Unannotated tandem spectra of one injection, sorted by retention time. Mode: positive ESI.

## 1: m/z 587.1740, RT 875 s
(172.0352, 1); (187.1257, 1); (223.0008, 1); (223.0771, 1); (239.0825, 4); (240.0783, 1); (241.0859, 1); (279.1315, 1); (375.2231, 2); (387.2208, 1)
(420.1850, 1); (421.2202, 1); (478.2082, 1); (508.3608, 1); (575.9427, 1); (585.4874, 1); (587.1719, 100)

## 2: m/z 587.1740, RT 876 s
(107.0478, 1); (169.0101, 1); (211.0676, 1); (221.0910, 1); (224.0748, 1); (238.0806, 1); (239.0813, 3); (241.0819, 1); (267.2660, 1); (304.2372, 1)
(356.1325, 1); (367.1386, 1); (375.2206, 2); (387.2188, 2); (418.1355, 1); (421.2064, 2); (585.4712, 2); (587.1710, 100)

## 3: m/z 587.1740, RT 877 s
(167.1734, 1); (172.0335, 1); (183.0188, 2); (229.0110, 1); (237.0843, 1); (239.0828, 3); (241.0854, 3); (303.0986, 1); (312.3603, 1); (321.9323, 2)
(375.2253, 5); (376.0761, 1); (387.2120, 5); (389.1635, 2); (443.3336, 1); (585.4640, 2); (585.4866, 5); (587.1733, 100)

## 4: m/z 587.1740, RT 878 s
(96.0950, 3); (116.0528, 4); (159.1157, 3); (170.0194, 4); (185.0501, 3); (207.0648, 6); (225.0674, 3); (375.2199, 26); (385.1679, 3); (385.3047, 9)
(387.2345, 4); (421.2011, 31); (433.2678, 8); (446.3484, 5); (468.2485, 4); (504.3998, 13); (585.4764, 9); (587.1759, 100)

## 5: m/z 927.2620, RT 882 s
(549.0836, 1); (885.4125, 1); (927.2582, 100)

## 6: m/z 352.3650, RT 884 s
(69.0715, 1); (73.0496, 1); (81.0743, 1); (84.0842, 1); (86.1001, 22); (87.1075, 1); (112.0772, 1); (140.1120, 1); (142.1260, 2); (148.0835, 1)
(156.1432, 2); (213.0073, 1); (250.9696, 1); (267.0110, 1); (352.3634, 100)

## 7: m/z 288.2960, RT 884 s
(70.0676, 11); (88.0788, 100); (89.0798, 12); (93.0786, 5); (102.0895, 5); (102.1008, 9); (106.0891, 60); (107.0572, 14); (107.0905, 12); (117.0682, 13)
(124.0889, 6); (134.9812, 17); (150.0813, 6); (172.0745, 8); (176.9910, 6); (192.9876, 16); (244.2710, 6); (288.2939, 55)

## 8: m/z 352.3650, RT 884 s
(71.0880, 1); (73.0496, 1); (75.0322, 1); (84.0833, 1); (86.0994, 28); (87.1024, 2); (112.0815, 1); (127.0987, 1); (140.1082, 1); (156.1417, 2)
(157.1460, 1); (170.1603, 1); (170.9824, 1); (188.0094, 1); (250.9678, 1); (252.9530, 1); (266.9992, 1); (352.3629, 100)

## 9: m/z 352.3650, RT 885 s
(73.0479, 1); (81.0726, 2); (84.0813, 2); (86.0996, 30); (112.0742, 1); (134.9864, 1); (140.1088, 2); (141.1138, 1); (142.1254, 3); (156.1398, 1)
(170.1526, 1); (212.0146, 1); (250.9720, 1); (266.9998, 1); (270.0641, 1); (352.3634, 100)

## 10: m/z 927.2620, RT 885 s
(927.2591, 100); (927.6968, 3); (927.7543, 1)

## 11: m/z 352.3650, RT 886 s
(69.0753, 1); (73.0456, 1); (73.0492, 1); (73.0546, 1); (84.0835, 1); (86.0995, 32); (87.1054, 1); (112.0730, 3); (132.0823, 1); (140.1106, 1)
(142.1313, 2); (156.1469, 1); (170.9794, 1); (213.0037, 1); (229.0373, 2); (250.9724, 2); (252.9499, 1); (352.3635, 100)

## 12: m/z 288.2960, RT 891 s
(70.0665, 22); (71.0679, 24); (71.0911, 7); (86.0625, 7); (88.0777, 100); (89.0771, 10); (106.0646, 5); (106.0915, 84); (107.0850, 13); (135.0315, 4)
(163.0944, 5); (205.0191, 5); (209.0224, 6); (214.0824, 9); (227.2569, 6); (270.2732, 16); (270.2882, 7); (285.1378, 12)

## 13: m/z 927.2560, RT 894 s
(358.0831, 1); (927.2573, 100)

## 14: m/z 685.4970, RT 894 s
(111.0448, 1); (281.0559, 1); (291.2760, 2); (335.2988, 1); (379.3386, 1); (407.3607, 1); (423.3487, 2); (495.4210, 1); (539.4346, 10); (540.4397, 3)
(541.4466, 3); (542.4580, 1); (557.4470, 23); (558.4550, 6); (568.3735, 1); (585.4400, 2); (586.4469, 1); (685.4957, 100)

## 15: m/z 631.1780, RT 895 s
(145.1011, 1); (165.0252, 2); (183.0209, 1); (211.0492, 1); (235.1472, 3); (252.0712, 1); (269.9735, 1); (282.2727, 1); (283.0496, 2); (333.1556, 1)
(370.2944, 1); (374.1984, 1); (388.1801, 1); (401.3191, 1); (417.2501, 1); (442.2549, 2); (443.2463, 2); (631.1801, 100)

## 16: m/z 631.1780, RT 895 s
(161.0606, 1); (184.0202, 3); (227.0529, 2); (267.0852, 1); (270.9908, 2); (319.2963, 1); (343.0217, 2); (356.0783, 1); (359.0631, 1); (381.2508, 1)
(383.8308, 1); (442.2365, 3); (443.2386, 2); (473.3242, 2); (488.9791, 1); (541.3706, 4); (569.9062, 1); (631.1804, 100)

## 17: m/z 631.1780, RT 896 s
(137.0670, 1); (188.0448, 2); (197.0346, 1); (283.0500, 1); (292.0931, 2); (353.2303, 3); (359.0592, 2); (428.2141, 2); (441.2546, 2); (441.3787, 1)
(442.2478, 6); (470.2871, 1); (521.3011, 1); (523.3604, 2); (536.3347, 1); (615.4389, 1); (621.1967, 2); (631.1769, 100)

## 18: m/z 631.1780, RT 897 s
(88.0194, 3); (155.0049, 3); (167.9875, 2); (169.1081, 2); (205.0340, 4); (226.0659, 3); (227.0616, 4); (264.0938, 2); (269.0085, 3); (291.0014, 2)
(394.1379, 2); (432.2721, 2); (441.2371, 4); (442.2539, 4); (443.2427, 6); (539.3549, 5); (600.4025, 3); (631.1812, 100)

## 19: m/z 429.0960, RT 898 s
(73.0515, 36); (77.0408, 7); (105.0732, 10); (107.0868, 7); (125.8804, 9); (147.0684, 100); (147.1049, 8); (148.0723, 10); (149.0483, 64); (160.0119, 22)
(185.1646, 8); (207.0362, 11); (208.0395, 9); (225.0501, 17); (309.2883, 7); (324.9915, 71); (341.0113, 9); (359.0396, 7)

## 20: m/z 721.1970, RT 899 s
(239.0806, 1); (721.1940, 100)

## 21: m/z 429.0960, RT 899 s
(73.0505, 53); (75.0430, 4); (83.0884, 5); (117.0709, 4); (123.1207, 5); (147.0710, 100); (148.0727, 8); (149.0464, 39); (150.0470, 10); (191.0081, 14)
(196.9852, 5); (207.0322, 7); (225.0568, 5); (265.1242, 6); (266.0291, 7); (324.9870, 14); (327.0049, 11); (341.0300, 18)

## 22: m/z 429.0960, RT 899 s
(73.0500, 44); (75.0416, 16); (81.0727, 9); (133.0390, 5); (147.0707, 100); (148.0682, 17); (149.0464, 49); (207.0362, 6); (207.0545, 6); (210.0381, 7)
(305.9856, 7); (324.9925, 21); (325.9871, 6); (326.9855, 16); (341.0280, 24); (342.0156, 5); (343.0269, 9); (351.8978, 7)

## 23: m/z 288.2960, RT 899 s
(70.0672, 50); (71.0707, 14); (71.0833, 5); (72.0935, 5); (79.0550, 7); (88.0801, 64); (102.0930, 13); (104.1166, 10); (106.0891, 100); (108.0966, 6)
(132.9906, 5); (178.9714, 8); (205.0194, 8); (222.9076, 4); (240.9596, 6); (244.2578, 5); (248.9946, 19); (250.9783, 12)

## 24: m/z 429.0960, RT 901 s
(73.0507, 73); (81.0728, 12); (83.0889, 7); (94.0760, 8); (95.0875, 11); (137.0642, 7); (147.0715, 100); (148.0698, 9); (149.0446, 78); (207.0385, 19)
(209.0126, 7); (281.2841, 8); (294.9408, 10); (324.9964, 60); (326.0062, 21); (326.9788, 17); (341.0267, 13); (342.0229, 14)

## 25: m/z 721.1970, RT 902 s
(74.0449, 1); (149.0496, 1); (223.7724, 1); (283.0802, 1); (284.0443, 1); (284.1065, 1); (313.1075, 1); (465.7351, 1); (507.3109, 1); (606.3339, 1)
(622.8604, 1); (627.8573, 1); (721.1945, 100)

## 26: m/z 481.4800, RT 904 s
(88.0789, 31); (212.2405, 2); (240.2376, 100); (241.2411, 14); (242.2533, 31); (243.2561, 3); (252.2361, 2); (254.2519, 1)

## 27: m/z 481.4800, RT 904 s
(72.0472, 2); (88.0790, 26); (212.2379, 1); (240.2377, 100); (241.2396, 12); (242.2527, 34); (243.2582, 5); (252.2355, 2)

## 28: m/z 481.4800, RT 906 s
(72.0480, 2); (88.0788, 27); (89.0834, 1); (212.2396, 1); (224.2422, 2); (240.2374, 100); (241.2390, 15); (242.2527, 31); (243.2565, 4); (252.2397, 2)
(254.2555, 1)

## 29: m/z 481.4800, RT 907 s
(72.0468, 1); (88.0789, 28); (212.2396, 2); (240.2377, 100); (241.2408, 13); (242.2529, 32); (243.2537, 5); (252.2371, 2)

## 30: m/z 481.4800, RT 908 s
(88.0789, 27); (89.0818, 1); (212.2422, 2); (240.2375, 100); (241.2388, 13); (242.2528, 29); (243.2578, 3); (252.2374, 2)

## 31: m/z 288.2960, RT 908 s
(68.0492, 5); (70.0707, 43); (83.0607, 5); (85.1053, 18); (88.0784, 100); (99.0915, 5); (106.0899, 94); (107.9892, 7); (108.0695, 6); (121.8748, 23)
(151.0779, 6); (151.1350, 5); (203.9902, 5); (226.2605, 6); (242.2591, 6); (250.9688, 7); (270.2714, 11); (288.2959, 75)

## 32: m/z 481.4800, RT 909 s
(88.0792, 29); (212.2451, 3); (240.2377, 100); (241.2397, 13); (242.2524, 31); (243.2569, 5); (252.2349, 2); (254.2513, 2)

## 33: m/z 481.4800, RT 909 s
(72.0488, 1); (88.0792, 26); (89.0822, 1); (212.2429, 2); (240.2383, 100); (241.2413, 13); (242.2527, 31); (243.2552, 5)

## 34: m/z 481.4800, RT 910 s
(72.0480, 1); (88.0788, 29); (212.2431, 3); (240.2378, 100); (241.2422, 13); (242.2530, 30); (243.2549, 4); (252.2423, 2); (254.2527, 1)

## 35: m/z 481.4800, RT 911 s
(72.0475, 2); (88.0788, 27); (89.0831, 3); (212.2426, 4); (224.2387, 1); (240.2374, 100); (241.2390, 13); (242.2531, 32); (243.2545, 5); (252.2402, 2)

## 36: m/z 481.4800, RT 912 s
(70.0708, 1); (72.0483, 2); (88.0786, 26); (212.2442, 3); (240.2374, 100); (241.2394, 15); (242.2527, 29); (243.2583, 4); (252.2357, 1)

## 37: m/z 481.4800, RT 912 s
(72.0471, 1); (88.0788, 26); (89.0812, 2); (240.2369, 100); (241.2415, 14); (242.2525, 31); (243.2579, 4); (254.2542, 2)

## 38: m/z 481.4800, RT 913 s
(88.0789, 27); (212.2447, 1); (213.2452, 1); (240.2371, 100); (241.2394, 16); (242.2517, 30); (243.2568, 6); (244.2655, 1); (252.2357, 1); (254.2543, 1)
(420.4399, 1)

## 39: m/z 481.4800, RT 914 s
(72.0467, 3); (88.0779, 23); (89.0822, 1); (240.2373, 100); (241.2395, 12); (242.2546, 34); (243.2548, 4); (243.2680, 2); (249.1254, 1); (252.2363, 2)
(254.2485, 2)

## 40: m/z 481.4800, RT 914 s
(72.0476, 3); (88.0787, 26); (89.0840, 2); (98.0598, 1); (212.2417, 3); (224.2445, 2); (230.2503, 1); (240.2375, 100); (241.2414, 16); (241.2734, 1)
(242.2534, 27); (243.2578, 4); (253.2417, 1); (451.4703, 1)

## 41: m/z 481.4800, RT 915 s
(72.0498, 2); (88.0788, 31); (100.0680, 1); (224.2444, 1); (230.2564, 1); (240.2376, 100); (241.2401, 12); (242.2531, 30); (243.2548, 4); (254.2533, 1)
(282.2737, 2); (475.2796, 1)

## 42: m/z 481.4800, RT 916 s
(70.0674, 1); (72.0477, 3); (88.0783, 22); (138.1235, 1); (212.2411, 3); (237.0977, 1); (240.2376, 100); (241.2420, 14); (242.2537, 29); (243.2554, 3)
(252.2385, 2); (254.2533, 2)

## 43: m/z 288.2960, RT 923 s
(70.0694, 42); (71.0874, 8); (88.0787, 100); (89.0830, 18); (94.0634, 5); (104.0913, 5); (106.0908, 81); (113.1045, 12); (151.0850, 6); (157.0100, 4)
(199.2249, 4); (228.0932, 11); (248.9864, 10); (249.0069, 8); (250.9652, 11); (254.8505, 4); (270.2785, 29); (288.2969, 47)

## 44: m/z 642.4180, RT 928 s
(170.0202, 4); (223.0448, 4); (224.0554, 6); (225.0646, 2); (265.0938, 2); (277.0891, 2); (428.2431, 26); (429.2527, 7); (430.2365, 9); (431.2421, 2)
(439.2277, 2); (440.2441, 100); (441.2464, 23); (442.2453, 34); (443.2549, 5); (474.2313, 31); (475.2363, 8); (476.2332, 11)

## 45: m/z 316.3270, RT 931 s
(57.0681, 6); (70.0708, 5); (71.0681, 20); (81.0734, 6); (88.0772, 100); (88.1021, 8); (91.0593, 6); (102.0954, 13); (106.0903, 47); (107.0959, 6)
(154.0728, 6); (165.0993, 5); (229.0816, 6); (230.1136, 6); (278.1403, 5); (279.0431, 7); (299.3094, 5); (299.3319, 6)

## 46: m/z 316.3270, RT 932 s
(70.0674, 27); (71.0875, 8); (81.0722, 6); (86.0648, 5); (88.0811, 100); (100.9433, 5); (102.0902, 16); (106.0879, 51); (149.0095, 8); (159.9130, 6)
(192.9876, 10); (224.9353, 7); (226.2590, 5); (261.1283, 5); (273.3043, 9); (301.1321, 6); (316.3303, 45)

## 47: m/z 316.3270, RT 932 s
(70.0718, 19); (88.0783, 100); (89.0799, 7); (106.0873, 46); (119.0470, 5); (132.0598, 9); (154.0748, 6); (239.1240, 6); (298.3089, 11); (304.1130, 5)
(316.3275, 71)

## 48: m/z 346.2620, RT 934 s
(108.0047, 1); (109.0140, 2); (117.0614, 2); (120.9853, 1); (136.0235, 3); (144.9795, 1); (148.0257, 2); (149.0334, 46); (150.0386, 10); (151.0343, 2)
(162.0405, 17); (163.0432, 4); (164.0346, 1); (164.0600, 2); (176.0537, 3); (178.0408, 1); (204.0833, 1); (346.2623, 100)

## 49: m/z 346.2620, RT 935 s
(106.0515, 1); (108.0050, 1); (109.0155, 3); (117.0605, 2); (136.0253, 5); (148.0226, 4); (149.0327, 48); (150.0375, 9); (151.0241, 1); (162.0410, 21)
(163.0490, 3); (176.0528, 2); (218.1121, 1); (246.1334, 1); (260.1447, 1); (346.2621, 100)

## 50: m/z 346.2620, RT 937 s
(109.0162, 1); (118.0671, 1); (124.0290, 1); (136.0258, 1); (148.0266, 2); (149.0324, 51); (150.0174, 1); (150.0392, 13); (151.0420, 1); (162.0412, 21)
(163.0453, 3); (176.0570, 3); (178.0597, 1); (211.0053, 1); (260.1618, 5); (330.2751, 1); (343.8279, 1); (346.2617, 100)

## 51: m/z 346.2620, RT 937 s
(85.0398, 1); (91.0555, 2); (95.0511, 1); (95.0907, 1); (106.0651, 2); (109.0134, 2); (119.0803, 1); (136.0237, 3); (148.0269, 4); (149.0326, 40)
(150.0389, 14); (151.0318, 3); (152.0569, 1); (162.0430, 23); (163.0419, 2); (163.0570, 2); (268.0719, 4); (346.2633, 100)

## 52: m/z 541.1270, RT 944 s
(541.1301, 100)

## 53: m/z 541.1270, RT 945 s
(541.1293, 100)

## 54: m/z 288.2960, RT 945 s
(62.0641, 5); (68.0511, 4); (70.0686, 45); (71.0700, 5); (71.0917, 4); (88.0790, 100); (89.0819, 15); (106.0878, 90); (116.0608, 5); (150.0707, 5)
(156.0939, 8); (169.1827, 5); (190.9995, 5); (248.9910, 9); (250.9879, 8); (251.0093, 6); (270.2962, 11); (288.2957, 75)

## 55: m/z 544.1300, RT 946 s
(543.1275, 100); (544.1274, 61)

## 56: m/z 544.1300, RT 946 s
(543.1288, 100); (543.1917, 1); (544.1282, 62)

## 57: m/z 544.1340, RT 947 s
(543.1288, 100); (544.1288, 62)

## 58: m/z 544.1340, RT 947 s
(543.1280, 100); (543.1902, 1); (544.1279, 60)

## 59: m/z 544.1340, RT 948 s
(543.1285, 100); (544.1290, 62)

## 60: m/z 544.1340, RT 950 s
(543.1281, 100); (544.1296, 65)

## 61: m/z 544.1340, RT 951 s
(543.1275, 100); (544.1277, 66)

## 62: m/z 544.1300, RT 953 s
(543.1286, 100); (544.1292, 63)

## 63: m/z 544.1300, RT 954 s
(543.1289, 100); (543.3496, 1); (544.0635, 1); (544.1279, 55); (544.2609, 1)

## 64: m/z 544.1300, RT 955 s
(351.1370, 1); (544.1307, 100)

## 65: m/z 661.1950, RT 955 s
(67.0598, 1); (207.0299, 1); (207.0813, 1); (225.0652, 1); (239.0847, 1); (256.9149, 1); (283.3375, 1); (297.1807, 1); (327.0850, 1); (358.7152, 1)
(427.2270, 1); (439.1763, 1); (457.3049, 1); (463.2410, 1); (495.2671, 2); (544.3926, 1); (611.3558, 1); (661.1927, 100)

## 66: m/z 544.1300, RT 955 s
(313.0552, 1); (403.1326, 1); (544.1282, 100)

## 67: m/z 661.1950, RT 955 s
(67.0158, 1); (86.0629, 1); (169.0151, 1); (210.0391, 1); (237.0909, 1); (238.0810, 1); (239.1026, 1); (239.1682, 1); (241.0663, 1); (347.2565, 1)
(475.2211, 1); (495.2534, 1); (495.2832, 1); (538.1777, 1); (562.0977, 1); (615.9203, 1); (621.3193, 1); (661.1882, 100)

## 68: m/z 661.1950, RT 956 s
(109.1022, 2); (163.0660, 1); (170.0241, 1); (172.1189, 1); (194.9617, 1); (211.0625, 1); (237.0873, 1); (238.0798, 1); (287.1155, 1); (287.2444, 1)
(337.3360, 1); (377.2356, 1); (439.1976, 2); (439.2267, 1); (461.7835, 1); (495.2785, 1); (589.4019, 1); (661.1919, 100)

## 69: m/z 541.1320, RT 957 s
(536.3121, 1); (541.1306, 100)

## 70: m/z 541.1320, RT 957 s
(541.1296, 100)

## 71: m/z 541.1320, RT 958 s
(199.0546, 1); (541.1310, 100)

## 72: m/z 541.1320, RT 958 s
(116.0574, 1); (541.1301, 100)

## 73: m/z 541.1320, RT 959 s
(149.0670, 1); (255.0862, 1); (541.1295, 100)

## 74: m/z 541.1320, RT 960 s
(257.0900, 1); (541.1306, 100)

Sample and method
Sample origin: Bacillus velezensis and Rhizoctonia solani
Acquired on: Xevo G2 Q-Tof
Preparation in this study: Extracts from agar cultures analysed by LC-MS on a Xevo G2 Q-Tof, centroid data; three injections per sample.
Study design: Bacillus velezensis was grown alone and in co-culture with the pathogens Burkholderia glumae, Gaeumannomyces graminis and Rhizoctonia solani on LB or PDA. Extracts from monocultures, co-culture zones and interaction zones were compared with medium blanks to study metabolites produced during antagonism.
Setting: co-culture zone, pathogen side
Treatment: co-culture with R. solani
Data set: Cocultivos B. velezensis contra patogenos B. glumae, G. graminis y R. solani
